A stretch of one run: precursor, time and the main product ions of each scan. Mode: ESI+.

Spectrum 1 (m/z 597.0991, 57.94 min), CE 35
433.1483 999
553.1221 718
579.2239 153
388.9869 148
511.1957 128
578.3541 113
435.2755 80
462.2026 58
465.1414 47
302.2631 47
223.1720 46
549.2178 45
271.1804 39
575.3737 36
515.9826 35
451.2278 35
557.1494 34
449.4484 31

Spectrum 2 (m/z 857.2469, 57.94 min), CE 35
840.2095 999
271.0641 716
520.1943 434
272.1415 416
519.1205 238
839.6004 188
592.2071 152
822.1015 148
804.1367 122
814.2209 77
574.1479 64
591.1920 55
772.1930 51
313.2764 40
551.2224 35
433.2619 34
501.2876 34
633.8947 33

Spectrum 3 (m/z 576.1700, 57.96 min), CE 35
395.1534 999
558.2080 180
557.3247 71
255.1631 54
556.5594 30
358.9604 28
165.0149 24
555.0037 19
173.1549 15
366.7970 14
495.2194 13
173.9823 12
501.3314 12
515.9141 10
503.6080 10
540.7668 10

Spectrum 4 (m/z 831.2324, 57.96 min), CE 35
519.0802 999
271.0867 822
585.3522 130
433.1781 71
313.1526 37
367.2570 25
584.6790 24
500.9251 21
349.2056 19
520.1638 18
815.3808 17
567.2989 16
475.2115 14
560.9774 12
814.6116 12
747.1237 10

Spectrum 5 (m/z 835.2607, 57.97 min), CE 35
519.0735 999
271.0715 797
433.0737 81
521.0482 76
587.3064 59
272.0732 49
520.1265 41
817.1262 39
273.1886 34
475.1366 29
749.2783 20
501.1725 20
586.4063 19
313.0437 16
569.2974 14
551.0213 12
529.1841 12
379.1949 11

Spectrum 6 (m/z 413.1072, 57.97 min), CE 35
395.2354 999
377.3531 183
339.1654 121
392.3165 114
353.1404 100
367.0971 91
301.2536 85
385.6845 68
366.3200 61
353.9381 50
325.0748 49
381.3266 47
240.1888 47
372.3545 47
316.9960 44
355.1739 44
382.8056 42
185.0247 41

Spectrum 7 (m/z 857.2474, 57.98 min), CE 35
840.0523 999
271.0280 762
272.1510 330
520.0644 313
519.1184 265
814.2313 139
592.2159 134
822.1117 102
804.2366 67
591.0286 55
574.1027 47
321.1543 44
772.1906 42
434.0937 41
501.9999 38
786.0742 36
556.1165 34
322.3340 26

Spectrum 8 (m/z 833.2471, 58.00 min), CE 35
519.1096 999
271.1272 795
585.2146 171
433.2069 39
313.2159 27
520.1589 26
475.0893 18
367.2045 18
815.2622 15
349.1610 14
567.1755 13
747.0215 11

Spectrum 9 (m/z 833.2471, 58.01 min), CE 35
519.1387 999
271.0426 824
433.0478 93
587.2103 92
521.1456 50
520.1688 49
272.0748 40
817.2182 28
749.1171 25
475.1185 24
313.2083 22
569.3058 13

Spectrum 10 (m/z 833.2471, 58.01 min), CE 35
271.0604 999
520.1812 966
519.0861 593
272.0938 560
586.2413 289
585.3444 121
434.2204 58
433.1483 56
518.4807 51
313.2083 50
816.0873 41
368.0096 33
790.3520 28
502.1315 28
568.2348 22
367.0681 21
672.3565 21
350.2122 19

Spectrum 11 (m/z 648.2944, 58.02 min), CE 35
519.1696 999
573.3470 234
501.3613 182
373.1773 107
630.2402 98
444.1053 53
291.1916 42
317.1055 39
275.2120 36
548.2266 34
421.1234 32
375.1952 29
301.2099 18
227.1788 17
398.9764 16
388.3129 14
263.2397 13
355.3647 12

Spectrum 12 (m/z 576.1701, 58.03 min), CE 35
395.0577 999
558.3198 134
557.4946 61
164.9200 34
255.1090 33
359.2887 24
323.0164 16
541.1862 15
172.9735 14
358.6639 13
443.1465 12
559.4446 11

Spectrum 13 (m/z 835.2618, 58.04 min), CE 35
519.1043 999
271.0131 848
587.2045 81
433.0593 79
520.1750 46
817.1964 39
521.0840 36
272.1200 28
501.0325 24
475.1689 24
313.0588 23
749.3063 17
273.1146 12
547.1854 12

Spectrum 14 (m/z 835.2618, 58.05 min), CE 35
271.0602 999
520.1048 979
519.2226 775
272.0354 659
434.0503 124
588.1965 96
433.0900 87
818.0947 51
521.0503 44
570.2448 34
587.1147 33
476.0955 29
474.8298 26
749.4691 24
280.9447 21
502.2924 19
379.2254 18
750.1954 16

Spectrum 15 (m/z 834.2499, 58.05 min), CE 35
271.0574 999
520.1641 990
519.0573 664
272.0499 465
586.1760 155
815.9918 86
585.1858 77
568.4269 43
433.2201 34
348.7780 33
798.4359 32
367.3435 29
368.2636 29
313.1602 22
314.2652 21
562.1572 21
748.1888 18
567.4907 18

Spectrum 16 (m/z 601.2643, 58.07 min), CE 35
583.2017 999
565.2636 247
539.4108 200
448.1336 193
566.3262 119
540.3281 80
538.7815 70
555.2206 63
511.3061 50
557.1872 44
404.3187 32
436.2709 30
573.1572 24
327.2216 22
430.1530 20
227.0143 16
521.3454 14
493.3396 12

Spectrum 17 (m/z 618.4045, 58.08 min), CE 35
601.1705 999
600.3843 921
582.3411 275
234.9324 271
411.1564 206
190.9792 177
279.1359 177
406.1859 175
586.3644 160
566.2258 154
352.9075 151
583.1940 145
441.0455 124
571.9267 119
309.1625 116
221.0766 110
490.9863 109
494.4625 106

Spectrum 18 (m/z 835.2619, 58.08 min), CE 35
520.1040 999
271.0355 812
519.1232 622
272.0844 579
588.2924 95
434.1692 79
818.1943 61
433.0295 47
502.1591 43
749.9979 40
313.1537 33
476.1964 32
475.1880 23
792.0500 23
522.0920 22
547.3805 19
568.9933 18
501.0584 18

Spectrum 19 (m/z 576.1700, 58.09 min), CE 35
396.0052 999
394.9382 620
559.2998 561
558.4026 398
560.0325 120
554.5652 89
512.8091 80
175.1413 80
407.1542 71
533.0204 71
405.4672 66
396.8566 59
496.6966 59
510.0215 58
540.9138 56
491.1121 56
371.0491 55
255.2514 55

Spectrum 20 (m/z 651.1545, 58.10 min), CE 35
271.0667 999
519.1203 583
565.1228 49
433.1077 45
475.1539 27
403.2344 18
501.2398 16
633.1207 10

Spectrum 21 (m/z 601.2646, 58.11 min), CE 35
583.2164 999
565.2417 226
539.2634 210
448.1357 154
566.3880 109
540.3062 75
555.3446 51
511.2963 49
557.2574 36
404.1902 30
436.2090 26
538.5192 24
573.1758 23
227.1642 19
327.2480 14
430.1021 14
529.2227 14
521.2140 12

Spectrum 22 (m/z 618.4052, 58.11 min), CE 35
601.2095 999
600.1511 732
367.0152 172
582.1166 138
264.9591 133
309.1157 100
411.1112 98
323.1932 96
565.1635 91
574.3074 89
253.3023 86
311.0844 74
455.0916 71
426.7422 69
428.5145 66
234.8327 65
454.0147 64
556.5606 63

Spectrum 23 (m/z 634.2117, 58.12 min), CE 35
616.2386 999
452.4417 250
308.2040 194
453.0909 192
590.1555 181
598.4803 107
572.3708 99
615.2029 75
465.0949 72
509.1978 71
597.5239 70
602.3002 67
601.3294 65
596.8144 65
271.1382 62
614.0562 60
574.5581 59
573.1560 52

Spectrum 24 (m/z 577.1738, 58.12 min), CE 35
396.0576 999
395.1431 495
559.1340 466
558.2070 155
377.0115 71
560.2396 67
540.6929 66
496.0234 62
293.1879 55
255.0959 51
324.8335 49
256.3225 48
401.1154 41
523.3356 40
342.3315 40
494.8945 39
299.2769 35
341.2068 35

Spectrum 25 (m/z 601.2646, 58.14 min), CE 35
583.1650 999
539.3582 232
565.2511 222
448.1807 165
566.3366 98
540.3372 70
511.3548 53
555.2988 46
557.2607 38
436.1569 33
573.1270 26
404.2697 26
227.1778 22
538.3281 17
430.2732 15
521.3567 13
327.1342 12
529.3452 12

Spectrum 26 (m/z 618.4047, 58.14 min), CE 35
601.1417 999
600.3193 894
586.4843 168
276.2476 129
353.2828 121
267.3119 118
309.0486 104
436.9166 103
279.1259 99
572.1670 98
190.9173 97
322.9869 94
265.1636 91
349.1674 85
367.1553 73
552.2086 70
216.9874 69
419.1949 68

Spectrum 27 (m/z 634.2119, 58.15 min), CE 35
616.2297 999
615.4750 301
602.3541 295
452.8391 242
308.1105 219
589.6283 179
590.2650 165
509.1823 133
290.9493 130
598.5117 78
573.4805 60
395.2603 55
270.9921 51
567.6539 50
434.9037 49
451.3145 48
607.5210 47
608.6156 47

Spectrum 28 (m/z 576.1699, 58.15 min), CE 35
396.0300 999
395.0320 508
559.3460 453
558.1518 124
549.0059 67
552.6783 65
495.6895 61
541.7759 57
255.2540 56
360.2122 49
560.3950 45
436.3956 41
428.2050 36
556.4509 31
335.0981 30
487.3248 30
273.8484 25
504.3545 25

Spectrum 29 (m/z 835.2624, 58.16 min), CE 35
520.1071 999
271.0424 935
519.1149 780
272.0787 498
433.1284 91
434.2086 78
588.1733 69
817.9224 46
587.4127 35
501.3177 31
475.0377 26
522.1813 25
530.3211 19
562.0827 18
273.0932 13
754.5931 13
521.1993 12
368.2094 12

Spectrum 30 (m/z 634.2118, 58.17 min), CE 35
616.2916 999
590.2307 219
615.1724 196
602.1332 175
453.0675 143
509.2316 130
604.5248 111
327.1964 95
545.4562 94
291.1572 90
599.3486 87
598.3514 86
574.2684 81
600.2315 71
452.4575 70
308.2151 68
513.4738 65
572.4434 61

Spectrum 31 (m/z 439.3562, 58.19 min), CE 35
191.1611 999
203.2279 350
393.3205 341
421.3582 187
217.2345 158
249.0377 141
205.1442 77
247.2449 70
201.2080 69
189.0981 59
161.1167 48
245.2564 46
231.2096 43
147.1046 33
135.0409 31
289.1527 29
261.1608 26
403.2317 25

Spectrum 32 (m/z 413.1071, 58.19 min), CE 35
395.3111 999
394.6635 721
369.1920 261
353.7465 170
301.2361 155
377.2088 135
327.9284 133
385.1275 112
198.1018 98
326.1851 89
181.2120 87
307.2243 83
299.3369 81
267.3268 74
244.2558 72
367.2972 65
263.2044 64
324.9868 63

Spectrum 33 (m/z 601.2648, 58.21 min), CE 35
584.2130 999
540.2891 225
566.2605 224
449.2492 104
567.3724 96
541.2927 65
448.2449 42
558.2347 40
556.2602 34
512.3817 33
437.2876 22
574.1254 20
228.2102 18
405.2775 15
328.2571 14
439.2936 14
522.1845 14
431.3062 13

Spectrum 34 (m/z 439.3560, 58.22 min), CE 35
191.0890 999
203.1613 422
393.3779 327
421.3701 269
217.2351 235
249.1872 157
231.2699 123
201.1537 100
247.2181 96
205.1780 75
147.0607 60
261.1695 58
215.1676 57
135.0406 56
245.2943 55
287.2115 42
161.1586 42
189.1806 39

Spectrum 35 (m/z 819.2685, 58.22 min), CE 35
801.3616 999
270.9396 242
519.1503 149
800.6892 70
783.2985 61
787.2781 49
756.7896 25
561.3421 24
765.2127 22
684.4218 21
629.1650 21
762.4219 17
313.1502 16
433.0549 15
773.6226 15
769.2623 15
791.2601 14
439.5062 13

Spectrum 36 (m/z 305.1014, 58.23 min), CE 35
203.0157 999

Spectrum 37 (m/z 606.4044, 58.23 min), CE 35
381.0200 999
336.8999 786
588.2534 545
292.9443 410
278.9075 395
366.9160 340
322.7834 317
310.2797 304
354.1571 250
234.8378 245
398.3721 230
248.9053 207
190.8622 189
562.2878 182
336.2802 171
524.6321 140
424.9606 132
297.2437 126

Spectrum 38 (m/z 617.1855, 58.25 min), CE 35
599.2300 999
581.4405 158
585.4490 133
454.2473 129
454.9570 118
555.3603 113
573.4045 104
589.1545 104
572.7377 102
452.5042 87
583.2742 82
569.3549 74
243.1457 71
595.2020 68
467.0524 66
331.3223 57
527.1444 55
473.2215 45

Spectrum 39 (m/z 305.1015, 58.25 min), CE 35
203.0263 999

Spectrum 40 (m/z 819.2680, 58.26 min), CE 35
801.2131 999
519.0720 212
271.1158 182
787.2065 58
553.3443 54
786.5787 42
783.0598 32
809.9131 26
535.4272 21
432.7019 21
643.4835 18
624.3998 16
686.8770 16
689.2926 14
522.2401 14
386.9701 13
620.9737 13
775.0827 13

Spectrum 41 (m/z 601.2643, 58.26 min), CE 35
584.1541 999
566.2557 233
540.3288 218
449.2827 107
567.1939 75
541.2731 68
558.2932 48
448.2466 44
512.1536 43
556.2142 41
437.1790 27
539.5600 26
574.2873 19
438.3522 18
439.3668 15
405.2074 15
227.1198 13
494.3050 12

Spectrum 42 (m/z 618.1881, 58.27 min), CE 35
600.7504 999
599.4322 225
586.2635 165
455.2054 138
551.4526 133
366.9854 125
260.8708 119
574.3209 113
582.3139 110
456.2064 107
343.1965 105
322.9941 100
454.2540 84
191.1002 83
385.1741 70
436.7834 62
265.1160 57
340.9441 55

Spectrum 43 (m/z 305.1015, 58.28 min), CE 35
202.9778 999

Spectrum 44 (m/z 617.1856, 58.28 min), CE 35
599.1780 999
585.3869 304
573.2254 215
454.3575 153
589.0414 96
581.3713 93
557.1453 72
569.0283 56
531.4009 54
362.2413 50
590.3849 45
315.2625 45
405.2570 43
574.7480 43
529.2651 38
513.6066 36
427.0234 31
309.2720 28

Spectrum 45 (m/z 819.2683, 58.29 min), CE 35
801.2442 999
271.0063 127
519.2070 70
786.5256 42
787.3740 35
643.4326 23
535.2722 17
657.1730 16
782.7979 15
737.8919 13
774.9855 10

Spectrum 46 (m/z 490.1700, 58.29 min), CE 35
473.1481 999
472.0410 658
430.2844 196
409.4696 177
309.0751 149
463.3235 125
271.1994 104
444.3713 83
272.1195 73
435.3564 71
462.2034 65
209.0117 61
432.3722 61
279.2177 61
273.2253 57
225.1571 57
356.3211 57
369.7209 56

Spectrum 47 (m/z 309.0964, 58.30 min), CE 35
213.1335 999
147.0184 898
291.1960 477
203.1625 365
273.1946 95
199.0367 72
127.0550 71
263.1472 71
165.0256 69
245.0584 67
227.1026 64
119.0808 63
217.0388 61
300.2529 61
185.0981 44
290.2701 34
201.1076 31
254.9864 31

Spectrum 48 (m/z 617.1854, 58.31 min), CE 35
599.1819 999
585.2715 547
454.3155 393
581.1428 240
555.2878 158
573.1489 142
271.1033 140
589.1805 131
452.4692 101
405.1799 100
451.7400 92
434.2948 61
431.1544 60
444.3248 55
459.3163 54
526.4033 53
447.1199 51
445.2751 48

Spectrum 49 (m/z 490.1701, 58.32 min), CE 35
473.2411 999
472.0438 681
409.2981 450
309.0720 300
441.0874 280
462.0419 252
444.2768 212
265.2387 199
460.6673 192
284.7956 162
343.3323 156
480.7538 135
291.1440 123
346.2245 102
392.9559 100
203.1562 96
311.0261 80
207.1776 77

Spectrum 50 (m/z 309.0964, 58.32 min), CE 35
146.9878 999
212.9810 892
291.0230 580
203.0226 277
229.0167 83
273.1355 82
217.1743 72
165.0326 72
263.0084 70
227.0695 66
199.0421 65
245.0637 57
205.0377 55
169.0971 53
126.8719 49
206.0500 47
119.0425 46
137.0293 38

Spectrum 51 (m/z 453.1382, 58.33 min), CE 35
435.2104 999
147.0163 904
291.1395 565
395.2671 227
417.2182 167
365.2903 162
164.9261 137
230.9546 125
422.2387 123
289.1463 121
351.1627 116
335.2950 110
309.0342 105
323.0975 88
271.2324 84
409.2617 81
255.2491 74
393.2520 62

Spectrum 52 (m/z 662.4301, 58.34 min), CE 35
630.1222 999
644.2208 924
612.3191 463
481.0568 123
645.1772 81
643.6059 48
618.5908 45
322.8160 30
515.1237 28
255.1435 24
203.2346 19
410.9971 19
652.6739 18
272.0085 18
620.5600 16
270.9498 15
525.8662 14
353.1084 14

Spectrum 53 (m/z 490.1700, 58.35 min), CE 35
472.1402 999
473.0932 808
256.1236 315
271.0621 154
309.1708 143
454.3427 135
328.0410 129
428.2639 125
252.0889 123
444.7729 117
372.2945 113
434.9474 104
422.7193 101
178.1756 94
462.2668 90
184.2038 80
459.7719 80
431.6691 79

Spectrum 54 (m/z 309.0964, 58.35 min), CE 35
147.0284 999
212.9944 752
291.0254 418
203.0698 257
273.1047 80
263.0948 77
164.9226 77
126.9933 59
199.0465 57
300.1180 52
119.0318 51
245.1982 44
227.0764 42
204.0193 32
217.1047 30
197.0185 29
144.9835 27
185.1343 27

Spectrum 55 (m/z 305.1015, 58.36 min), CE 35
203.0657 999
204.0286 830

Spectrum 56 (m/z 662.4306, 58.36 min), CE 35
630.0960 999
644.1965 848
612.2979 301
481.0034 114
645.2042 94
358.9482 59
618.2645 28
611.6874 26
234.9689 24
586.2498 18
515.1774 17
410.9794 16
509.2979 15
272.0729 15
265.0925 14
389.1967 13
520.1192 13
576.2648 13

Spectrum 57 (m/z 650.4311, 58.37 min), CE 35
380.9162 999
336.9071 513
271.1463 483
632.1376 457
292.9271 331
234.9234 310
425.1033 294
519.1853 258
278.8873 241
354.2122 224
367.0012 223
310.2010 191
398.1645 189
190.9445 179
341.3391 151
322.9678 116
614.3308 113
633.2803 107

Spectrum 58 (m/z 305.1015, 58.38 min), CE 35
203.9726 999
202.9935 585

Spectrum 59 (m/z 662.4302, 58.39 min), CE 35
644.2028 999
630.0530 796
612.3223 305
481.1081 170
645.1415 118
358.9829 71
515.1879 34
255.1984 28
316.9626 18
611.2104 18
479.7729 17
517.3118 16
626.1164 16
190.9028 14
618.3112 13
234.9454 13
290.8735 13
528.8456 12

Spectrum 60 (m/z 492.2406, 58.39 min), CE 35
474.1630 999
270.0221 280
385.1975 189
310.1299 188
221.0939 161
149.0708 145
353.3367 111
456.2993 87
403.1062 85
387.1250 74
201.9841 72
255.1405 55
376.1700 51
217.0668 47
418.3065 38
410.2890 33
271.1703 32
170.1250 31

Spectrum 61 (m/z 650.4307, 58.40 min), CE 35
380.9587 999
425.0518 866
337.0148 770
632.1302 680
271.1545 656
442.2401 395
310.1419 390
519.0897 333
322.7246 331
293.0172 330
354.1508 316
272.2450 305
253.1769 257
385.2812 201
279.0540 190
341.1420 151
190.9136 145
633.2186 145

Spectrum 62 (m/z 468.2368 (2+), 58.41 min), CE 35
450.3961 999
773.4413 788
437.8837 558
459.1624 495
387.3248 423
422.2154 312
429.5295 300
386.6889 260
349.3306 242
305.2850 235
432.3416 229
391.3555 218
373.5787 207
211.0327 176
254.8839 140
316.1436 120
449.6444 119
303.2498 105

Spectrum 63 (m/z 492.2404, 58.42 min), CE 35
474.1557 999
270.0102 251
310.0559 213
385.1908 184
221.1521 156
149.0345 144
353.3722 96
456.1676 86
387.2411 80
376.1335 67
202.0695 64
271.1999 57
403.0678 56
254.9853 56
329.2360 45
217.1206 44
258.1388 38
352.7213 34

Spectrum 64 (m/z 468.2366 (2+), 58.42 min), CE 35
450.2913 999
387.2148 565
440.4359 391
262.0596 226
312.0388 196
541.1958 193
424.0999 188
333.3081 187
360.1146 172
427.4181 165
429.5009 157
270.9607 146
441.2950 141
444.6039 139
414.5370 135
407.7223 131
451.3899 110
307.2503 104

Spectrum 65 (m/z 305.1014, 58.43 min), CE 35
203.9882 999
203.1031 751

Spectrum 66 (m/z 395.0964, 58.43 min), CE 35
146.9527 999
377.3061 141
291.0494 123
231.0840 95
118.9902 44
164.9540 37
126.9500 37
212.8714 14
359.1162 11
255.0085 11

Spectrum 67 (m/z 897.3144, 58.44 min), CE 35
433.0007 999
271.1728 781
735.2569 596
878.7095 128
447.2103 108
313.1697 99
765.2430 78
716.8730 63
879.3800 62
519.2641 55
797.1862 47
403.0616 43
759.4689 42
571.1793 42
493.9402 42
301.1349 41
511.2947 40
385.2872 35

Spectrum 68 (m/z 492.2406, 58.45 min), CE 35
474.1395 999
269.9908 288
310.1443 220
385.1476 196
221.0967 186
149.0001 130
353.1455 114
387.2208 100
456.2241 86
376.1332 77
202.0980 70
255.1131 67
403.2364 63
217.0972 60
418.2514 43
271.1421 36
169.9702 36
329.2581 33

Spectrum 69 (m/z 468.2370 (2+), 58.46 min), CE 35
450.3705 999
386.9936 481
449.6273 274
270.7952 263
347.2564 235
256.3055 198
333.1810 185
423.1958 178
445.4279 172
241.4602 171
470.7578 169
410.4669 160
422.3355 149
409.5025 147
459.2145 143
272.9355 142
303.4449 128
451.2254 116

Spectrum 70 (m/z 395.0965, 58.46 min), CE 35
146.9490 999
377.0134 176
291.1328 134
231.0460 91
119.0321 50
165.0858 43
126.9931 28
273.1737 11

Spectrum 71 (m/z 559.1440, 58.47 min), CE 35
541.3770 999
540.2759 500
523.3506 393
371.0975 329
411.2643 314
462.4585 310
513.1744 283
395.2271 258
477.3463 240
542.3220 184
549.7462 182
385.0798 181
501.1780 174
475.5659 167
397.2675 165
530.4922 161
539.2582 158
498.3430 153

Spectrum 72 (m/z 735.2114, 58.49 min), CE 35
271.0978 999
519.1185 504
649.1641 71
433.1238 42
475.2219 36
487.2341 35
501.0663 18
717.2498 18
313.1980 15

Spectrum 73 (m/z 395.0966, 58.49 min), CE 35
146.9668 999
377.0597 190
291.0717 108
231.0795 90
118.9865 49
165.0092 30
127.0157 24
212.9122 15
273.1622 11
335.0345 10

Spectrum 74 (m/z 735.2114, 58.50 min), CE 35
271.0376 999
519.1270 515
272.0354 251
520.0898 208
649.0609 58
487.1472 47
650.0618 42
433.0270 36
474.9792 33
501.1989 24
488.1851 21
717.1325 17
313.1766 16
434.1535 15
718.0954 14
476.1553 11
691.1253 11

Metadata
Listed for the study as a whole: Petroselinum crispum, blank sample
MS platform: LTQ-FT (Thermo Fisher Scientific)
Sample: organism: Petroselinum crispum; cultivar: Paramount; treatment: greenhouse grown; tissue: shoot
Title: LC-MS analysis of parsley
